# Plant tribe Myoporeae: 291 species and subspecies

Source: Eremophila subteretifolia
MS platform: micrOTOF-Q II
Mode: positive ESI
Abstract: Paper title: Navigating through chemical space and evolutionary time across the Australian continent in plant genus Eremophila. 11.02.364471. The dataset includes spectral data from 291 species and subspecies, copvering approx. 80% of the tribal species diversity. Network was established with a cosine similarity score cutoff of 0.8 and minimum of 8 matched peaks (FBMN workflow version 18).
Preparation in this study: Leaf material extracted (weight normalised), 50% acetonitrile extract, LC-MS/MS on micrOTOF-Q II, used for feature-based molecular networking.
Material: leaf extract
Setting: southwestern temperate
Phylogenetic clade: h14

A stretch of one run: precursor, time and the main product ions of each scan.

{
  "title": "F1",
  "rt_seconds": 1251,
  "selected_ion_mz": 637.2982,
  "ms2": [[525.1838,107],[526.1777,37],[581.2400,809],[582.2449,329],[583.2603,44],[637.3014,1000]]
}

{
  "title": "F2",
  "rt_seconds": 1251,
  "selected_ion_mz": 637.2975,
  "ms2": [[305.1514,48],[393.0862,61],[525.1893,54],[526.2534,39],[581.2412,951],[582.2388,356],[583.2366,43],[583.3029,42],[618.5882,39],[637.3004,1000]]
}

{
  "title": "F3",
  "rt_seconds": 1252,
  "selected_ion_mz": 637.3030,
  "ms2": [[337.0124,42],[393.0780,45],[525.1533,69],[581.2398,841],[582.2433,205],[583.2378,75],[621.4658,39],[637.3031,1000]]
}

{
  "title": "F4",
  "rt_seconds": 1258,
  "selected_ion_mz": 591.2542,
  "ms2": [[89.0660,47],[97.0773,56],[133.1078,50],[185.1295,49],[259.2143,74],[313.2661,51],[315.0841,98],[333.2357,45],[589.2455,94],[591.2597,1000]]
}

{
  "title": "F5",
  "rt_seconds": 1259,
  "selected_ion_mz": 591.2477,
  "ms2": [[123.1212,500],[315.0903,500],[495.3661,510],[589.2656,923],[589.3466,1000]]
}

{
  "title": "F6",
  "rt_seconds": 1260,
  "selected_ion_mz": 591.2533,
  "ms2": [[81.0662,24],[269.2073,25],[285.1597,24],[351.2770,30],[589.1964,26],[589.2512,28],[589.3458,33],[591.2591,1000]]
}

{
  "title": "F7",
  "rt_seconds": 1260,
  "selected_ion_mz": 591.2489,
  "ms2": [[315.1319,35],[589.2466,58],[591.2562,1000]]
}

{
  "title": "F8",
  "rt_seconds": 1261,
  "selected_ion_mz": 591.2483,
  "ms2": [[526.1407,662],[589.2277,1000]]
}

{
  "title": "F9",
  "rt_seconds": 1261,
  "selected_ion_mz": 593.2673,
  "ms2": [[373.1634,35],[473.2231,26],[492.1927,29],[581.9348,26],[591.2631,438],[593.2745,1000]]
}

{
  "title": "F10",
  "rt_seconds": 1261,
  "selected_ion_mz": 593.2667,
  "ms2": [[95.0843,14],[308.0774,16],[533.2524,21],[533.3193,22],[591.2589,152],[593.2726,1000]]
}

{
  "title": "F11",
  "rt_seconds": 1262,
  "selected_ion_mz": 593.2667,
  "ms2": [[159.1104,7],[316.0846,8],[531.2258,7],[533.2496,23],[554.3295,9],[591.2537,79],[593.2723,1000]]
}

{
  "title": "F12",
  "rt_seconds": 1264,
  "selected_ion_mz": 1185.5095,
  "ms2": [[591.2538,88],[592.2615,59],[593.2786,1000],[594.2824,482],[595.2864,115],[730.5034,40]]
}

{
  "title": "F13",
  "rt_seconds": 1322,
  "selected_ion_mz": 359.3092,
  "ms2": [[57.0684,105],[67.0564,186],[69.0690,228],[71.0854,1000],[72.0882,119],[81.0698,472],[83.0848,414],[85.1014,781],[86.1024,66],[89.0585,77],[95.0860,899],[96.0894,106],[97.1007,304],[99.1135,199],[109.1025,368],[111.1186,201],[123.1162,113],[137.1324,142],[267.2671,359],[268.2715,61],[341.3069,224],[342.3080,102]]
}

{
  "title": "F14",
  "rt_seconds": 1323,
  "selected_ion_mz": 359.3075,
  "ms2": [[67.0535,365],[68.0547,50],[69.0691,191],[71.0851,965],[81.0698,737],[83.0852,423],[85.1012,1000],[86.1044,91],[95.0858,846],[96.0890,120],[97.1019,408],[99.1150,166],[109.1016,449],[111.1178,140],[113.1315,98],[123.1152,205],[137.1294,192],[267.2675,267],[268.2704,64],[285.2793,149],[341.3038,188],[342.3090,96]]
}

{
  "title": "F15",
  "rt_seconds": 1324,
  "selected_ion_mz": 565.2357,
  "ms2": [[121.1167,586],[161.1302,1000],[335.2249,667],[461.2505,563],[477.2294,586],[503.3264,678],[521.2867,874],[522.2141,782],[528.8522,655]]
}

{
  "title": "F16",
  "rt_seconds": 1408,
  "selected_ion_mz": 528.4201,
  "ms2": [[95.0823,86],[105.0666,128],[115.0788,68],[119.0863,878],[120.0876,64],[121.1006,60],[123.0820,152],[137.0947,191],[137.1291,74],[142.0623,54],[147.0853,52],[153.0890,120],[165.0904,655],[166.0955,50],[183.1007,1000],[184.1036,117],[184.2215,63],[201.1150,61],[219.1739,74],[275.2701,71],[339.2837,52],[475.3678,56]]
}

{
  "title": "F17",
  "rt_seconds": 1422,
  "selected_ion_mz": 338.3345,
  "ms2": [[69.0704,640],[71.0858,328],[81.0703,358],[83.0842,1000],[85.1016,320],[95.0843,494],[97.0638,232],[97.1019,756],[100.0766,267],[109.1016,308],[111.0790,411],[111.1161,322],[114.0918,515],[121.0998,266],[123.1171,225],[125.0961,193],[128.1063,277],[135.1140,316],[142.1242,255],[149.1315,246],[163.1464,161],[338.3390,203]]
}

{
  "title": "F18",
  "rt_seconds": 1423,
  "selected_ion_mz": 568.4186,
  "ms2": [[81.0702,275],[95.0846,233],[119.0870,808],[121.1029,411],[133.1000,388],[135.1187,262],[138.1022,296],[145.1044,373],[147.1158,440],[171.1164,295],[173.1346,257],[175.1463,255],[183.1154,310],[185.1322,436],[191.1438,257],[199.1496,259],[209.1303,370],[211.1485,322],[338.2560,1000],[339.2648,390],[430.3236,297],[476.3601,397]]
}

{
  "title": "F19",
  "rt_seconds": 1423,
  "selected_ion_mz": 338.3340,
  "ms2": [[69.0704,632],[71.0851,421],[81.0699,337],[83.0861,1000],[85.1008,266],[86.0578,231],[93.0705,209],[95.0855,533],[97.0642,245],[97.1016,929],[100.0760,300],[107.0847,329],[109.1001,342],[111.0817,252],[111.1169,494],[114.0933,354],[121.1017,346],[123.1146,233],[125.0969,219],[128.1050,385],[135.1180,332],[149.1321,214]]
}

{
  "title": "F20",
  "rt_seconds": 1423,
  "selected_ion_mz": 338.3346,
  "ms2": [[67.0545,204],[69.0690,807],[71.0845,418],[81.0693,271],[83.0845,1000],[85.1012,318],[86.0603,268],[93.0705,239],[95.0873,405],[97.0647,349],[97.1006,964],[100.0742,362],[107.0848,160],[109.1010,216],[111.0799,281],[111.1147,420],[114.0918,374],[121.1016,327],[128.1050,250],[135.1162,400],[142.1202,160],[149.1320,193]]
}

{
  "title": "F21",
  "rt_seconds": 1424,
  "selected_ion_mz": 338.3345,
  "ms2": [[67.0534,188],[69.0696,794],[71.0849,550],[81.0687,458],[83.0854,1000],[85.1008,410],[86.0600,247],[93.0716,207],[95.0872,374],[97.0655,255],[97.1013,977],[100.0762,323],[107.0853,206],[109.1021,268],[111.0820,175],[111.1178,322],[114.0910,299],[121.1007,314],[128.1063,286],[135.1160,317],[139.1105,225],[149.1326,203]]
}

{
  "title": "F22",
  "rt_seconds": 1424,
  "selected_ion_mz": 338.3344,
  "ms2": [[69.0695,673],[71.0862,371],[81.0697,353],[83.0852,709],[85.1010,177],[86.0597,210],[95.0880,455],[97.0643,238],[97.1006,1000],[100.0748,351],[107.0865,170],[109.1006,167],[111.0829,170],[111.1157,355],[114.0915,470],[121.1013,334],[128.1058,297],[135.1163,397],[139.1111,156],[142.1217,182],[149.1325,196],[163.1494,160]]
}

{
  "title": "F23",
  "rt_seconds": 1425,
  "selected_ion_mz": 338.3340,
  "ms2": [[67.0526,177],[69.0693,761],[71.0855,439],[81.0686,370],[83.0847,1000],[85.0992,247],[86.0607,169],[93.0693,182],[95.0854,561],[97.0640,167],[97.1008,837],[100.0760,402],[107.0853,178],[109.1010,274],[111.0818,199],[111.1146,246],[114.0923,315],[121.1009,246],[123.1150,207],[125.0965,165],[135.1154,429],[142.1208,166]]
}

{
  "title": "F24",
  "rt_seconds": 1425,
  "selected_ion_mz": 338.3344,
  "ms2": [[67.0536,151],[69.0695,749],[71.0852,361],[81.0702,274],[83.0851,1000],[85.0992,220],[95.0849,326],[97.0648,212],[97.1006,674],[98.1041,179],[100.0764,322],[109.1017,368],[111.0792,223],[111.1138,317],[114.0904,431],[121.1000,220],[125.0971,152],[128.1033,232],[135.1163,314],[142.1208,166],[149.1283,200],[338.3395,160]]
}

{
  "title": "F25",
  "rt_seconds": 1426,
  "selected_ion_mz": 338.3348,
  "ms2": [[69.0689,672],[71.0838,397],[81.0682,430],[83.0850,904],[85.0999,219],[86.0589,249],[95.0844,379],[97.0638,255],[97.1009,1000],[100.0740,389],[107.0857,271],[109.1016,234],[111.0792,354],[111.1166,331],[114.0904,431],[121.0992,338],[123.1170,185],[125.0966,205],[128.1084,198],[135.1146,312],[153.1264,164],[163.1436,173]]
}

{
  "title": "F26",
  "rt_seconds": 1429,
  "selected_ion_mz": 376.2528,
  "ms2": [[209.1351,239],[292.2015,473],[293.1891,301],[294.1878,376],[302.1837,1000],[303.1940,265]]
}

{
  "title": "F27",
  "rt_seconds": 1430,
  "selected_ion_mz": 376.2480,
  "ms2": [[292.2004,1000],[293.1880,981],[302.1864,987],[303.1848,558]]
}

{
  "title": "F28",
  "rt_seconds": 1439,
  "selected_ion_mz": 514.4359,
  "ms2": [[71.0843,86],[77.0378,74],[81.0688,78],[85.0986,118],[93.0686,1000],[94.0738,166],[123.1158,67],[127.1286,65],[133.0999,303],[134.1064,83],[139.1049,75],[143.1128,70],[149.1317,106],[151.1143,233],[153.1293,86],[171.1330,70],[199.1681,110],[206.1918,80],[227.1977,65],[275.2654,156],[293.2841,300],[311.2961,156]]
}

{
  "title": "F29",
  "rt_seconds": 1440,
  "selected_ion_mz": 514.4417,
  "ms2": [[91.0549,84],[93.0697,1000],[94.0716,135],[105.0691,105],[123.1176,83],[123.1649,76],[125.0945,102],[133.1010,500],[143.1038,84],[151.1102,256],[157.1201,97],[167.1494,85],[169.1201,96],[185.1548,89],[191.1761,78],[205.1965,117],[227.2026,79],[275.2737,185],[293.2832,212],[294.3025,85],[311.2939,147],[311.3672,79]]
}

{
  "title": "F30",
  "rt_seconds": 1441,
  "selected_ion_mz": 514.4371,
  "ms2": [[71.0857,54],[81.0723,74],[85.0991,53],[91.0537,87],[93.0694,1000],[94.0743,53],[123.1159,73],[125.0934,73],[129.0893,50],[133.1013,264],[135.1189,56],[151.1105,172],[153.1233,59],[167.1438,55],[171.1380,55],[181.1585,59],[213.1859,73],[227.1945,61],[275.2776,55],[293.2861,201],[294.2880,90],[311.2949,126]]
}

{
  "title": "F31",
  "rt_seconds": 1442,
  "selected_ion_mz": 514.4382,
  "ms2": [[71.0854,83],[85.0997,59],[91.0539,161],[93.0696,1000],[94.0700,117],[113.1276,56],[123.1160,103],[125.0985,57],[129.0936,68],[133.1002,312],[143.1071,119],[151.1098,143],[153.1286,66],[169.1222,74],[196.1682,56],[223.2024,94],[241.2166,96],[275.2728,83],[276.2837,61],[293.2822,347],[311.2992,137],[312.3317,67]]
}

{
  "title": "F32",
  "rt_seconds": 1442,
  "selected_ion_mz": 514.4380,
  "ms2": [[71.0863,121],[85.0995,75],[91.0532,86],[93.0695,1000],[94.0688,86],[115.0737,102],[123.1173,115],[125.0985,86],[129.0895,106],[133.1017,298],[143.1103,75],[151.1111,173],[171.1410,76],[199.1749,83],[213.1776,98],[255.2353,78],[275.2732,145],[276.2803,70],[293.2821,270],[294.2837,74],[311.2975,182],[312.2946,78]]
}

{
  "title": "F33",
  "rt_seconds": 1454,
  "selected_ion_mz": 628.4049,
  "ms2": [[81.0659,67],[109.0665,63],[147.1176,64],[163.1449,189],[177.1616,125],[178.1724,67],[203.1803,1000],[204.1986,129],[207.0630,156],[219.1329,65],[221.1877,406],[222.1860,81],[311.2052,55],[331.1961,124],[389.1920,59]]
}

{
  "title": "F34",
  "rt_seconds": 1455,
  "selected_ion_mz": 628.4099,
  "ms2": [[81.0669,47],[85.0869,41],[107.0931,51],[133.1043,42],[147.1158,90],[161.1305,92],[163.1448,170],[164.1569,59],[175.1430,45],[177.1635,73],[203.1801,1000],[204.1807,222],[205.1878,60],[207.0644,208],[221.1924,285],[222.1904,57],[223.0722,56],[331.1821,94],[383.2553,44]]
}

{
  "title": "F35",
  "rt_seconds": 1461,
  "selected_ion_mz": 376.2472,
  "ms2": [[67.0528,401],[209.1340,565],[293.1809,605],[302.1834,1000]]
}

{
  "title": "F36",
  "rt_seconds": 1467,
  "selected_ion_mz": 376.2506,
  "ms2": [[209.1324,358],[292.2005,598],[293.2029,715],[302.1847,1000],[358.2398,642]]
}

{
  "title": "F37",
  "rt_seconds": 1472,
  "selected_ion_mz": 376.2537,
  "ms2": [[209.1256,65],[210.1182,53],[292.2037,147],[293.1872,212],[302.1827,147],[376.2588,1000]]
}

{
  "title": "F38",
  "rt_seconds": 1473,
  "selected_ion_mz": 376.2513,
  "ms2": [[209.1318,371],[292.2049,440],[293.1922,673],[302.1819,1000]]
}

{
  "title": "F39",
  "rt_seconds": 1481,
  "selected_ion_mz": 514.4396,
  "ms2": [[81.0671,88],[85.0626,122],[107.0846,79],[109.1021,134],[121.0984,67],[123.1185,97],[125.1327,76],[133.1000,305],[134.1037,76],[151.1104,656],[152.1168,94],[169.1209,578],[170.1292,70],[177.1638,57],[187.1329,1000],[188.1334,149],[275.2729,151],[293.2839,422],[294.2850,173],[311.2925,62],[479.4035,112],[480.4145,120]]
}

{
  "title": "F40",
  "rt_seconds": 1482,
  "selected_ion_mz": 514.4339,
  "ms2": [[71.0472,99],[73.0667,41],[81.0669,48],[85.0642,196],[91.0547,49],[107.0847,121],[109.0999,162],[121.1018,50],[123.1184,49],[133.1013,392],[135.1195,91],[151.1098,750],[152.1147,56],[169.1219,714],[187.1328,1000],[188.1367,111],[275.2776,94],[293.2803,388],[294.2826,67],[295.2798,47],[311.2957,58],[479.4067,129]]
}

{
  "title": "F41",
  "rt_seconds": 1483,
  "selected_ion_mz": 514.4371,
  "ms2": [[71.0466,49],[85.0631,80],[107.0854,98],[109.0999,172],[123.1168,41],[133.1009,376],[151.1109,684],[152.1144,62],[169.1222,520],[170.1239,52],[187.1315,1000],[188.1340,69],[275.2699,41],[293.2789,259],[294.2845,99],[479.3984,81],[479.4558,58]]
}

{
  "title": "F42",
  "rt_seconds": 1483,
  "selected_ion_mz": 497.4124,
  "ms2": [[71.0491,84],[81.0700,81],[85.0639,295],[85.1005,86],[97.1010,130],[98.1162,73],[107.0825,87],[109.0992,276],[111.1162,77],[115.0799,64],[121.0996,120],[123.1153,90],[133.0997,377],[134.1028,81],[135.1151,151],[149.1301,71],[151.1100,1000],[169.1217,621],[187.1308,758],[189.1373,77],[293.2845,354],[294.2940,94]]
}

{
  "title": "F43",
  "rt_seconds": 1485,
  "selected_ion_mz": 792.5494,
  "ms2": [[125.0883,52],[161.1305,53],[243.2081,50],[261.2215,135],[262.2178,55],[333.2430,138],[335.2568,1000],[336.2581,116],[337.2746,147],[345.2831,45],[403.3507,45],[545.5764,45],[595.4528,183],[596.4577,93],[613.4816,339],[613.7490,51],[614.4824,169]]
}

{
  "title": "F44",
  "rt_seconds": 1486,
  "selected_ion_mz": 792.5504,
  "ms2": [[121.1025,62],[135.1159,50],[150.1431,52],[159.1095,61],[175.1836,68],[241.1901,91],[259.2066,101],[261.2246,109],[262.2215,50],[319.1702,52],[333.2365,124],[335.2585,1000],[336.2552,314],[336.3289,76],[337.2623,84],[338.2861,48],[521.4383,63],[595.4736,196],[596.4750,109],[613.4898,542],[614.4791,229],[615.5092,60]]
}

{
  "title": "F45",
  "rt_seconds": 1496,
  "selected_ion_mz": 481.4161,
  "ms2": [[93.0693,94],[107.0875,154],[135.1162,1000],[136.1221,120],[153.1270,125],[177.0912,49],[399.2810,48]]
}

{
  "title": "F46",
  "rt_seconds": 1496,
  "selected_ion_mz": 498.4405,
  "ms2": [[79.0550,51],[93.0710,141],[95.0891,76],[107.0827,115],[135.1159,1000],[136.1194,121],[153.1257,69]]
}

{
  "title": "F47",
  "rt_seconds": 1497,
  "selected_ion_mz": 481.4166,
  "ms2": [[93.0709,167],[107.0854,97],[135.1160,1000],[136.1197,125],[153.1254,115]]
}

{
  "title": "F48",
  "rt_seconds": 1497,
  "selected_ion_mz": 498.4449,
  "ms2": [[93.0704,104],[95.0866,62],[107.0843,61],[135.1151,1000],[136.1193,156]]
}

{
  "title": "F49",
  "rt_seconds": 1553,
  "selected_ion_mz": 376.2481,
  "ms2": [[209.1338,428],[292.2000,1000],[292.2493,446],[293.1749,598],[302.1882,396],[303.2047,352]]
}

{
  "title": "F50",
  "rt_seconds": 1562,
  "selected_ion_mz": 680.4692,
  "ms2": [[351.2908,57],[461.3804,54],[551.3198,138],[607.3964,379],[608.3824,154],[663.4504,1000],[663.7590,55],[664.4559,513],[664.5656,110],[664.6413,104],[665.4007,57],[665.4615,129],[665.5289,82],[665.6025,55],[666.4611,71]]
}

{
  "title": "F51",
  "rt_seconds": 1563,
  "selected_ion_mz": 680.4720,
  "ms2": [[312.3192,49],[551.3245,131],[551.4034,68],[607.3874,413],[608.3875,188],[608.4954,72],[663.4506,1000],[664.4509,544],[665.4538,199],[665.6569,45]]
}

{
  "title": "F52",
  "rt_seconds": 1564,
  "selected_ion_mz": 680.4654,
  "ms2": [[551.3911,48],[607.3864,273],[608.3902,127],[608.4783,48],[609.3961,57],[663.4501,1000],[664.4468,408],[665.4424,132]]
}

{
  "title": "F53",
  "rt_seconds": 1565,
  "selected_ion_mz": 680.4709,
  "ms2": [[551.3257,52],[607.3889,361],[607.5105,98],[608.3950,137],[609.3882,47],[663.4522,1000],[664.4448,402],[665.4383,67],[665.5874,47]]
}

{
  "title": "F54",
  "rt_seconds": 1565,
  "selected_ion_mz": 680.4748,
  "ms2": [[495.2676,49],[551.3185,76],[552.3299,54],[607.3944,325],[608.3900,124],[608.5214,45],[663.4540,1000],[663.5522,209],[664.4520,641],[665.4528,111]]
}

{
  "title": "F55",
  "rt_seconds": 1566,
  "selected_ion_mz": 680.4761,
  "ms2": [[247.1766,48],[496.2822,43],[551.3256,142],[552.3288,58],[607.3954,255],[608.3983,213],[663.4493,1000],[664.4501,730],[665.4500,133],[665.5522,65]]
}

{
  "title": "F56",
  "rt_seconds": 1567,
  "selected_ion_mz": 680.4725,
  "ms2": [[495.2490,47],[551.3256,128],[552.4048,64],[607.3892,328],[608.3882,203],[663.4528,1000],[664.4495,553],[665.3757,41],[665.4589,160]]
}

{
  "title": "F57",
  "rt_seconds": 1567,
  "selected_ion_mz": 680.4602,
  "ms2": [[495.2462,56],[551.3173,115],[607.3865,443],[607.4921,95],[608.4001,198],[645.5460,47],[663.2997,45],[663.4538,1000],[664.4568,615],[665.4573,125]]
}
